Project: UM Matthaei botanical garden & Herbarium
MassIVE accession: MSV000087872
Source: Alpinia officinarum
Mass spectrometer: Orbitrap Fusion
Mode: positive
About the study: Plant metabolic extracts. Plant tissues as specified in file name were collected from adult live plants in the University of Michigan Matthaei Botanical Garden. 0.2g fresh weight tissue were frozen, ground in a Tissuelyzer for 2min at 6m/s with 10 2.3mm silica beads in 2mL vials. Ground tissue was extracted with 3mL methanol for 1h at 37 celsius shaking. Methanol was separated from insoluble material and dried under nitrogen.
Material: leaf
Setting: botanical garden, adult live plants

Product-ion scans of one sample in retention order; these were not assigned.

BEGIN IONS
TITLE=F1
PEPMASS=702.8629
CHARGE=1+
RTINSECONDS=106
90.9770 9
158.9639 17
226.9511 100
294.9387 6
362.9261 19
430.9125 6
END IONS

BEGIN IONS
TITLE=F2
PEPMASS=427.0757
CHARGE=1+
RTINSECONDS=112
158.9970 8
170.9961 10
189.0073 12
201.0075 8
219.0184 11
237.0276 10
243.0177 18
261.0279 100
265.0226 18
273.0272 12
279.0381 55
291.0377 24
309.0490 9
321.0483 42
338.2766 9
338.3126 9
351.0595 7
427.0760 20
END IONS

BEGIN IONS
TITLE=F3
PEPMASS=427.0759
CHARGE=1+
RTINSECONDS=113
158.9958 5
162.9460 4
170.9962 9
189.0066 6
201.0067 11
219.0175 10
231.0186 6
243.0171 13
247.0112 5
261.0279 100
265.0226 13
273.0287 10
279.0382 46
291.0382 19
321.0489 37
338.2707 7
338.3039 6
427.0751 18
END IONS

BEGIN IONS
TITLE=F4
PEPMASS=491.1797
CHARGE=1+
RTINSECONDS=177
56.0607 5
265.1100 18
274.9704 7
307.1215 70
325.1322 28
338.2031 11
427.1613 20
445.1735 100
491.1789 100
END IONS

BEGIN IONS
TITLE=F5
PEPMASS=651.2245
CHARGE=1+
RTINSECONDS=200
188.0706 34
205.0970 15
261.0544 34
279.0641 28
316.0613 9
386.1154 5
402.1100 12
430.1068 18
447.1335 89
489.1731 27
530.5777 5
651.2252 100
END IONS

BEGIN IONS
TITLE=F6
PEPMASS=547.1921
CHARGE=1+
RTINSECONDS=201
82.8661 7
188.0704 100
196.0883 7
205.0968 41
261.9886 8
338.1693 13
338.2055 14
514.8345 6
END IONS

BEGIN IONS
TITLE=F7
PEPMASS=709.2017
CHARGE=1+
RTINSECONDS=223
98.9761 12
133.0645 38
144.9806 11
158.9962 19
162.9916 7
177.0067 14
205.0015 39
219.0172 6
223.0129 17
231.0327 45
249.0430 73
265.0227 100
283.0323 25
291.0538 64
338.1841 7
369.0839 7
397.0803 11
528.0865 6
END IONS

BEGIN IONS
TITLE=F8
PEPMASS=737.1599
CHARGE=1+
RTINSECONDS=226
143.0013 4
161.0119 4
177.0076 4
201.0073 8
219.0173 25
237.0280 18
281.0337 13
317.0324 7
338.1442 5
338.1794 9
338.2374 4
365.0537 68
383.0642 100
411.0587 33
529.0994 23
620.6331 4
END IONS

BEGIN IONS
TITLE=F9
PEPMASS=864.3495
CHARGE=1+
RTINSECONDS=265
66.0948 3
73.9171 3
82.8808 3
105.1039 3
167.0701 65
181.8650 3
193.0857 100
207.1008 23
219.1006 8
221.1156 7
237.1112 4
240.1649 3
247.1319 11
353.9599 3
401.1957 56
419.2060 7
509.2186 5
580.8004 3
END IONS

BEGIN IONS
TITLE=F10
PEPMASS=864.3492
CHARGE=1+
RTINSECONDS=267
109.0286 5
127.0389 6
167.0701 89
181.0857 5
193.0857 100
205.0858 2
207.1013 21
211.0963 3
219.1004 6
221.1168 10
233.1174 3
235.0955 3
237.1116 2
247.1323 15
401.1953 57
419.2058 6
443.2038 3
509.2176 4
END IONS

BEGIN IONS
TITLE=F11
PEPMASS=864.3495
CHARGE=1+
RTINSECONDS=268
81.0341 2
109.0286 5
127.0392 7
167.0701 82
181.0861 5
193.0858 100
207.1015 20
211.0965 4
215.1070 3
219.1018 4
221.1167 7
231.0509 2
235.1316 2
247.1319 16
337.1444 3
375.0916 3
401.1953 64
419.2067 11
END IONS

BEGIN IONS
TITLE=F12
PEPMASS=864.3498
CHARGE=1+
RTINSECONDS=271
124.8368 4
158.0939 5
167.0701 80
181.0867 6
193.0857 100
196.8970 5
207.1016 20
211.0963 5
219.1009 7
221.1165 9
241.8806 5
247.1322 14
338.1907 9
338.2265 7
352.7980 5
401.1951 54
447.6912 5
637.2873 5
END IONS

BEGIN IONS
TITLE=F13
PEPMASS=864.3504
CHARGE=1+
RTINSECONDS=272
60.9609 3
85.0289 5
167.0702 65
181.0846 7
193.0857 100
205.0857 7
207.1010 24
219.1003 8
221.1164 10
247.1328 16
284.8543 5
389.1162 4
401.1964 48
404.7782 5
409.8723 4
419.2079 6
568.1860 5
END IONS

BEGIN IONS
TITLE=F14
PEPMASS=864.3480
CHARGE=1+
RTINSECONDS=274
92.8704 5
99.8791 6
116.9313 5
167.0567 12
167.0701 81
193.0857 100
199.9704 6
207.1012 16
221.1172 14
247.1326 8
378.9464 7
390.0518 7
401.1946 52
419.2071 9
END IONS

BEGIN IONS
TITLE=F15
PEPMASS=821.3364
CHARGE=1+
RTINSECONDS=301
116.0866 4
137.0595 100
145.0647 7
163.0754 15
167.0703 26
175.0752 84
177.0913 8
179.0698 7
187.0753 5
204.0671 4
205.0859 22
207.1014 6
241.0851 5
243.1028 8
334.1028 4
393.1313 5
395.1509 6
END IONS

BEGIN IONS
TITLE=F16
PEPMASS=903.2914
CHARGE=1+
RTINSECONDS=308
85.0290 14
141.8363 6
147.1857 6
234.7344 6
329.0652 15
440.3228 8
449.1229 100
527.2192 8
594.4348 7
742.3931 7
746.9254 8
END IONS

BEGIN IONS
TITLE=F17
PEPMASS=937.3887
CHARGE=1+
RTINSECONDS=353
166.0863 9
218.0296 7
349.1165 18
369.1435 12
467.1609 11
487.1861 56
489.1880 8
490.1967 16
499.1868 13
502.1973 23
522.2220 9
534.2252 50
611.2446 17
620.2399 7
651.2444 9
652.2632 100
696.2705 11
814.3178 24
END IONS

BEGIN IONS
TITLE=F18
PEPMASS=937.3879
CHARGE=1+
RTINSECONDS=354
166.0866 12
338.3115 8
338.3489 6
349.1189 18
369.1449 8
467.1555 6
469.1727 8
487.1857 56
490.1951 14
499.1833 12
502.1953 20
522.2242 10
534.2249 53
611.2549 7
620.2365 6
652.2642 100
696.2764 10
814.3177 22
END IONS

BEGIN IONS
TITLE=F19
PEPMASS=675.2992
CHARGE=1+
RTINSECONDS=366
55.9956 6
79.0709 7
129.9097 6
150.9152 7
263.2023 7
338.3228 14
338.3604 15
401.9833 8
513.2467 29
534.6942 7
666.7664 8
675.2979 100
END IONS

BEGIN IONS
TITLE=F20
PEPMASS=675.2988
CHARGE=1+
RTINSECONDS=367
233.0785 5
338.2683 6
338.3034 6
395.1310 12
398.6713 4
512.2388 5
513.2444 23
675.2979 100
END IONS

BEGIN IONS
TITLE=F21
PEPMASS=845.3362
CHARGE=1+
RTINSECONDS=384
88.0629 6
175.2027 7
228.0351 6
338.3485 17
441.1526 12
442.1611 11
631.2455 10
699.6024 7
745.6147 8
845.3351 100
END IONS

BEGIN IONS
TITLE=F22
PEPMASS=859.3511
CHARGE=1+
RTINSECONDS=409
158.9557 7
206.8437 7
228.1949 6
233.0786 10
338.3786 16
426.1649 10
426.3465 8
427.2342 8
661.2609 12
745.8394 9
859.3518 100
END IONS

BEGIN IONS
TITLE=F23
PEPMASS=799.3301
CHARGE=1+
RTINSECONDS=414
82.8701 9
181.9231 6
338.3519 15
338.3883 10
388.4410 7
396.1557 12
425.1561 7
480.1282 7
799.3278 100
END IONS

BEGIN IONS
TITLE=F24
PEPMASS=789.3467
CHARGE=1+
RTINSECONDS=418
137.0596 100
163.0388 18
163.0750 25
167.0701 70
177.0908 10
179.0700 9
191.0702 27
193.0859 47
195.0649 7
205.0855 14
207.1012 15
209.0809 7
215.1068 11
231.1014 9
235.0966 6
249.1114 6
367.1515 7
385.1673 6
END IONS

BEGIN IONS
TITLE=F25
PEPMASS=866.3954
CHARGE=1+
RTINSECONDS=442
137.0596 100
163.0382 10
163.0748 35
167.0702 34
177.0910 12
191.0708 6
193.0858 32
205.0858 25
207.0650 7
215.1062 26
219.1012 11
231.1018 13
353.1703 7
367.1522 26
369.1692 19
371.1506 5
385.1649 13
547.2338 6
END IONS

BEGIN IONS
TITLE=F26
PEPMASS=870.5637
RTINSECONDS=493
459.2175 3
460.2242 2
492.2514 2
516.2526 1
519.2380 10
520.2459 8
531.2391 11
532.2427 1
533.2546 6
548.2776 5
560.2414 1
575.5012 1
591.2597 10
592.2665 24
593.2751 6
594.2790 2
838.5385 3
870.5633 100
END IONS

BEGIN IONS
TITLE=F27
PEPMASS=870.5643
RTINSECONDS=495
459.2169 4
460.2250 2
492.2508 2
505.2217 1
516.2503 1
519.2378 12
520.2458 8
531.2388 12
532.2454 1
533.2545 6
548.2778 5
560.2436 1
591.2598 11
592.2664 25
593.2746 6
594.2791 2
838.5389 3
870.5630 100
END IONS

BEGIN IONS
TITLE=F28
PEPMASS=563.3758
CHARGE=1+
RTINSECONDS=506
59.0499 2
106.0036 2
131.1069 5
177.0881 100
193.1192 11
207.0988 93
223.1297 45
223.7629 2
251.1230 3
253.1404 61
283.1507 19
283.3103 2
297.1672 2
299.1817 4
329.1933 15
336.1697 2
554.1333 3
END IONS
